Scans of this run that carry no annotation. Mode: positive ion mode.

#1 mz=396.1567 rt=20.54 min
105.0280 2
261.1000 2
272.1198 2
277.1346 2
292.2022 2
293.1218 2
294.1328 3
306.1366 2
320.1046 5
322.1275 2
330.1248 3
331.1335 2
332.1395 3
337.2254 2
340.1335 8
341.1271 3
341.2415 2
348.1386 2
350.1526 28
351.1548 7
352.1464 2
377.1950 2
378.1587 2
379.1842 2
379.2762 2
394.1696 2
394.2984 4
396.1573 100

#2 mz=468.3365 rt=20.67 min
95.0420 3
101.0881 4
105.0639 7
107.0832 4
118.0699 6
145.1042 3
173.1327 4
255.1571 4
267.2278 6
277.2014 4
295.1167 4
309.2253 5
322.1555 6
323.2403 4
327.2301 100
328.2323 18
329.2320 7
345.2446 23
346.2521 6
359.6818 4
363.2466 6
435.2626 5
437.3046 4
439.2166 5
450.2743 4
451.2855 4
452.3083 6
466.2742 6

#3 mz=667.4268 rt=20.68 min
105.0261 2
313.1442 1
339.2660 2
342.1583 2
343.1566 2
363.1591 2
381.1684 12
382.1696 2
389.2628 1
393.1689 2
399.1913 1
413.2616 2
439.2147 3
495.4378 4
523.4589 2
524.4794 3
551.5020 3
567.4362 2
568.4482 1
584.4572 2
585.4690 2
589.4357 6
590.4236 2
591.3899 3
621.3889 1
664.3260 1
665.4347 3
667.4218 100

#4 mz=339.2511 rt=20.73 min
91.0364 4
100.0661 4
103.0677 6
117.0738 4
121.0139 3
130.0746 5
135.0826 3
149.0238 8
261.1887 4
273.1867 4
275.1989 4
276.2389 3
279.1997 4
283.2691 5
293.1570 4
296.2929 11
298.9823 3
303.2240 5
304.2324 6
305.2037 4
311.1702 9
312.1385 4
320.2561 4
323.2701 3
335.0029 3
337.1343 6
337.2395 18
339.2467 100

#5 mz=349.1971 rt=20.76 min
95.0496 4
107.0579 4
114.0725 4
115.0537 4
117.0631 5
126.1461 4
130.0728 5
143.0907 6
256.0879 5
259.0749 5
261.1687 4
265.2029 5
269.1138 5
272.0630 5
294.2663 4
295.1710 6
311.1573 5
313.1340 4
313.2813 5
318.1273 5
330.2007 7
331.2244 8
332.1285 12
333.1865 5
334.1181 6
345.1445 4
346.1423 7
347.1550 100

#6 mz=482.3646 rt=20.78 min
105.0304 29
107.0454 24
238.0916 29
292.1957 23
310.1546 26
319.1050 27
320.1256 22
325.1486 28
334.1240 29
344.0887 32
347.1128 23
353.2067 25
355.2480 25
357.2881 32
366.2968 26
368.1617 26
369.1980 27
377.2341 25
384.1982 24
385.3166 29
436.3752 24
440.2079 23
441.3035 26
464.3073 24
465.3664 51
479.3912 32
480.2860 100
482.3691 62

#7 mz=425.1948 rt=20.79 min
91.0509 20
100.0733 9
117.0651 10
141.0047 9
172.0843 22
243.0999 18
244.0813 12
248.1440 10
250.0924 10
281.0489 9
282.2312 9
287.1075 10
299.1153 10
310.2258 10
320.2831 16
334.1391 100
335.1375 20
335.2509 12
388.2934 12
389.1453 12
405.1406 13
406.1485 10
406.2836 11
407.1873 9
407.3334 14
408.2146 9
409.1605 11
423.3093 30

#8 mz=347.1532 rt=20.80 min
105.0721 3
115.0499 4
117.0495 2
121.0656 2
123.0851 1
256.0897 2
262.9615 1
274.1447 2
284.2666 3
289.1491 2
299.0294 1
300.0572 2
300.2050 2
301.2111 1
303.1943 2
304.1115 2
309.2235 2
312.2933 2
318.1234 3
320.2069 2
329.2081 2
330.1033 2
331.1251 4
332.1375 6
333.1188 2
344.1382 3
345.1456 9
347.1508 100

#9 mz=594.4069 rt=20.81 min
100.0688 16
133.0878 16
154.0880 18
156.0860 19
267.2289 16
281.1754 18
282.1215 18
294.1283 27
304.0233 19
308.1034 15
311.1935 19
327.1582 20
336.1730 16
338.2384 17
352.1633 18
362.0822 20
371.1785 39
374.2163 25
385.1352 41
387.3120 18
388.1769 18
456.2891 23
465.0647 18
467.1676 20
479.2872 25
549.3616 19
580.3721 25
592.3902 100

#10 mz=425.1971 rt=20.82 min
100.0691 4
105.0741 4
117.0655 4
129.0629 8
144.0386 7
146.0513 5
157.0855 5
172.1187 4
173.0819 8
216.0732 7
243.0863 30
244.0958 13
255.0565 4
262.1281 5
266.1896 4
277.0956 4
283.1401 4
298.1028 4
304.2072 5
320.2798 5
333.1229 8
334.1425 100
335.1409 11
351.1520 5
362.2035 6
390.2531 4
408.1139 4
423.2972 34

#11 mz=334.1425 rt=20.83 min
91.0487 23
92.0173 14
93.0628 33
95.0850 44
105.0319 100
106.0338 15
107.0801 26
109.0932 33
110.1007 17
123.0796 18
129.0504 14
130.0876 19
135.1069 21
145.0776 14
261.0844 15
265.1683 16
271.2768 14
273.1086 17
286.2835 15
293.0513 14
303.2472 13
306.0948 37
307.1042 20
317.2130 38
318.2124 16
319.2279 18
331.9182 14
332.2878 35

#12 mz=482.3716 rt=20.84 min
57.0174 21
115.0704 52
143.0729 21
157.1278 21
252.1879 21
262.0882 23
281.2569 21
291.2148 20
293.1277 22
304.1891 21
309.2347 27
311.0767 23
319.1986 26
325.1646 28
335.2074 29
336.2507 24
343.2112 32
348.1499 26
399.1600 26
407.2890 22
427.2909 22
431.2967 28
462.1207 24
465.3358 100
466.3495 24
471.3384 22
480.3331 38
482.3690 25

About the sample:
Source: Bacteria (unidentified marine isolate)
MS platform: micrOTOF-Q II
Material: bacterial culture extract
Insecticidal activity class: C
Extract: ethyl acetate
Method: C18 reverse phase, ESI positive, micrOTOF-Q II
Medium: A1 liquid medium
Project: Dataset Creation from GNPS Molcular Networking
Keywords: Marine, Bacteria
Repository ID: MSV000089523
